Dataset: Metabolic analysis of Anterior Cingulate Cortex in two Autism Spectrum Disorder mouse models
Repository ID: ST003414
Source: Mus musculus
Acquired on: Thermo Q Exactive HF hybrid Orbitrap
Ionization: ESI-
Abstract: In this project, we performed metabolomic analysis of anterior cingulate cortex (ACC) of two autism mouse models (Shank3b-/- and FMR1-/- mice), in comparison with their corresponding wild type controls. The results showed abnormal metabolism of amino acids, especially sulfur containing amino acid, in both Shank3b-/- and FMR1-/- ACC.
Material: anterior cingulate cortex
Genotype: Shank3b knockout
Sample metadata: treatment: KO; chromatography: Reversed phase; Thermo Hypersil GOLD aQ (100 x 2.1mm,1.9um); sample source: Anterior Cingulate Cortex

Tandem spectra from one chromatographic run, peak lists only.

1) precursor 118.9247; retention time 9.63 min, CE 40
     Ion m/z          int
    118.9248          100
    101.9307            2
    101.9243            8
     99.9257            2
     59.9655            1
     58.9560            1
     50.9544            1

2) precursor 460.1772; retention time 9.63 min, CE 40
     Ion m/z          int
    359.8293           75
    313.8081           72
    306.0771           95
    205.0734           69
    152.0762          100
    128.0361           81

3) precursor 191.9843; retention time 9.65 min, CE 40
     Ion m/z          int
    107.9267            6
     76.0966            2
     59.0141          100

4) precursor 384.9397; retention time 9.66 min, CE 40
     Ion m/z          int
    330.2531           18
    308.1943           18
    302.2797           26
    244.2381           19
     59.0141          100
     54.0420           22

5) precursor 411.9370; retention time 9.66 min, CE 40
     Ion m/z          int
    403.2355           43
    302.3107           72
    302.2702          100
    235.9724           47
     59.0141           84

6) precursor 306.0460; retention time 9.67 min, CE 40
     Ion m/z          int
    303.7091           21
    302.2882          100
    288.0361           39
    261.9420           22
    208.9374           19
    175.0210           38
    174.0254           32
    128.0364           20
     61.0553           20
     51.0364           18

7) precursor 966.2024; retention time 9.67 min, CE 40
     Ion m/z          int
    894.4386           48
    319.8336           49
    129.9059           42
    128.0359          100
     82.0303           47
     78.9594           39

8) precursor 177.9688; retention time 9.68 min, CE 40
     Ion m/z          int
    136.0689            4
     90.9243            4
     61.9021            4
     59.0141          100

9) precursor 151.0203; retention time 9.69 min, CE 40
     Ion m/z          int
    151.0218            8
    136.0168           22
    132.0135           40
    131.0146          100
     76.0356            8
     74.0231            8
     63.9241            9

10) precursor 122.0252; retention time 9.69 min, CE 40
     Ion m/z          int
    122.0251           78
     94.0303          100
     80.9691            8
     66.0352           44

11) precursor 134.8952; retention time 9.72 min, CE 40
     Ion m/z          int
    134.8951          100
    117.9190            1
     99.9264            5
     52.9679            1

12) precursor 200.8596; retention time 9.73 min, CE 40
     Ion m/z          int
    200.8597           69
    100.9261            3
     99.9261          100
     59.0140           13

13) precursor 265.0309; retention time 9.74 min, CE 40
     Ion m/z          int
    265.0308           21
    221.0247           28
    142.9252           79
    140.0257           17
    133.0097          100
    131.0148           15
     61.0208           14

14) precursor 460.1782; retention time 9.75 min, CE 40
     Ion m/z          int
    449.1760           32
    306.0775           56
    302.3170           66
    302.2737          100
    214.7668           32
    172.9471           40
    143.0466           41
     60.0493           29

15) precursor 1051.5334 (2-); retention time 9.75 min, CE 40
     Ion m/z          int
   1838.3328           11
   1051.5322          100
   1043.5106           12
   1043.0193           13
   1042.5200           15
    490.6157            8
    398.6991            8
    318.4528            8
    255.1473            9
    243.1109           11
    235.1953            7
    191.3275            8

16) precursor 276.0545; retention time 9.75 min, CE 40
     Ion m/z          int
    276.0553           63
    232.0488           39
    175.2125           32
    149.1270           30
    145.0298           51
    141.9274           28
    131.0140           84
    130.0175          100
     84.0405           30
     78.8872           31

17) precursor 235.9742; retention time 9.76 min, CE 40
     Ion m/z          int
    235.9743            4
    208.9510            3
    191.9847            8
     59.0140          100

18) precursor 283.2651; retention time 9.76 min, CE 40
     Ion m/z          int
    283.2651          100
    202.9753            1

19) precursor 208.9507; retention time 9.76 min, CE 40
     Ion m/z          int
    208.9512           23
    197.9045           13
    178.9114          100
    107.9266           17
     86.0468           12
     59.0140           22

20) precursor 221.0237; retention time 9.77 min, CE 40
     Ion m/z          int
    221.0238          100
    115.8751            4
     89.0025            8
     59.0139            7

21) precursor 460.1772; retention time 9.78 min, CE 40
     Ion m/z          int
    306.0787          100
    154.5714           73
    108.8341           78
     87.2522           77

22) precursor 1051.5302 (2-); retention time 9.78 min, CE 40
     Ion m/z          int
   1828.5006           16
   1051.5325          100
   1042.5292           22
    920.9547           15
    194.3808           14
    173.5913           16
    172.9562           18

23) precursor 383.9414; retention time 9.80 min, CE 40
     Ion m/z          int
    235.9748           53
    207.9811           22
    116.9043           20
     59.0141          100

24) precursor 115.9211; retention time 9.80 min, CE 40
     Ion m/z          int
    115.9211          100
    100.9264            1
     99.9261           42

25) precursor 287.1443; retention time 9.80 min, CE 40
     Ion m/z          int
    264.9801           86
    237.2719           86
     83.0298          100
     59.0140           95

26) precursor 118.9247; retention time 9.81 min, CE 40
     Ion m/z          int
    118.9247          100
    101.9245            4
     99.9259            2

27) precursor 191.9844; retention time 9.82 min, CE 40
     Ion m/z          int
    107.9269            7
     87.7139            3
     80.1706            3
     73.0746            2
     70.5627            3
     59.0141          100
     57.2706            3
     51.6211            2

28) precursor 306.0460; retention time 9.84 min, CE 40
     Ion m/z          int
    288.0356          100
    175.0203           70
    174.0242           88
    127.1427           36

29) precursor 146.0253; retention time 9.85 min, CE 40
     Ion m/z          int
    146.0251          100
    117.5232            8
     91.2426            9
     74.1439            8
     55.1223            7
     50.4246            7

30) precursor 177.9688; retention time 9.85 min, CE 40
     Ion m/z          int
    151.9536            5
    129.9032            4
     59.0141          100
     58.9299            4

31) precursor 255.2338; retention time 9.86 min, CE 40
     Ion m/z          int
    255.2338          100
     89.9584            1

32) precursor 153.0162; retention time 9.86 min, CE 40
     Ion m/z          int
    153.0164           16
    133.0098          100
    101.5303            4
     82.6580            4
     51.8070            5

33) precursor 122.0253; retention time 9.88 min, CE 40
     Ion m/z          int
    122.0253           73
     94.0302          100
     66.0351           40

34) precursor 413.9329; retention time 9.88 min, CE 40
     Ion m/z          int
    304.2869           90
    197.1925           93
    119.3443           94
    102.2775           91
    101.5183           83
     94.5070          100
     59.5521           89
     56.4787           89
     50.7916           97

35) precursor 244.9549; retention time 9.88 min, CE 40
     Ion m/z          int
    244.9554           47
    143.9255           10
    142.9254          100
     63.9042            4

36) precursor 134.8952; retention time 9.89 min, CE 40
     Ion m/z          int
    134.8951          100
    117.9189            1
     99.9261            6
     55.9082            1

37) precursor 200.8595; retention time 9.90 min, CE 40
     Ion m/z          int
    200.8597           74
    100.9263            4
     99.9262          100
     59.0140           11

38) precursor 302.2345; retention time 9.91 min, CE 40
     Ion m/z          int
    302.2352          100
    230.3089           27
    207.3026           25
    206.7235           28
    202.4508           26
     90.6458           22
     78.0053           25
     58.0417           26
     53.6556           24
     50.3222           24

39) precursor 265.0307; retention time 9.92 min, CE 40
     Ion m/z          int
    265.0323           20
    221.0238           23
    220.9028           17
    142.9252           53
    133.0097          100
    131.0141           17

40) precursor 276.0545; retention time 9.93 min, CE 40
     Ion m/z          int
    276.0555           57
    244.0311           25
    145.0296           38
    131.0146           94
    130.0179          100

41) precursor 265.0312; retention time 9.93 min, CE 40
     Ion m/z          int
    265.0336           29
    142.9258           79
    133.0094          100
    129.9091           16
     65.9358           20
     61.0081           16

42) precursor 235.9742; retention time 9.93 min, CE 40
     Ion m/z          int
    235.9741            5
    208.9513            3
    191.9846            8
     59.0140          100

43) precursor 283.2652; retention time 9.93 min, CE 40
     Ion m/z          int
    283.2651          100
    283.1902            1

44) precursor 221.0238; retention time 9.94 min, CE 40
     Ion m/z          int
    221.0237          100
    142.9255            5
     89.0026           11
     59.0138            4
     51.9031            3

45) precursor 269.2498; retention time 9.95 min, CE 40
     Ion m/z          int
    269.2500          100
    261.2054           19

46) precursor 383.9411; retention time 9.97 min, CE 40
     Ion m/z          int
    255.6999           16
    235.9746           48
    186.0267           18
     98.8295           16
     59.0142          100

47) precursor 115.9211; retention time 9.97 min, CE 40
     Ion m/z          int
    115.9210          100
    100.9262            1
     99.9261           40

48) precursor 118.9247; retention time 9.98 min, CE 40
     Ion m/z          int
    118.9247          100
    101.9244            5
     99.9262            2
     91.9902            1

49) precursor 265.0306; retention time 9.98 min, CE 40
     Ion m/z          int
    265.0316           16
    247.0190           19
    231.7444           12
    220.9031           22
    142.9256           49
    133.0097          100
    131.0140           14

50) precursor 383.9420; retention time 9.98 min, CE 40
     Ion m/z          int
    302.2909           24
    282.7167           28
    279.0015           25
    235.9736           53
    207.9793           29
    169.8185           31
    127.1178           23
     59.0139          100

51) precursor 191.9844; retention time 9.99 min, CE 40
     Ion m/z          int
    150.9351            3
    107.9266            7
     59.0140          100
     53.0656            2
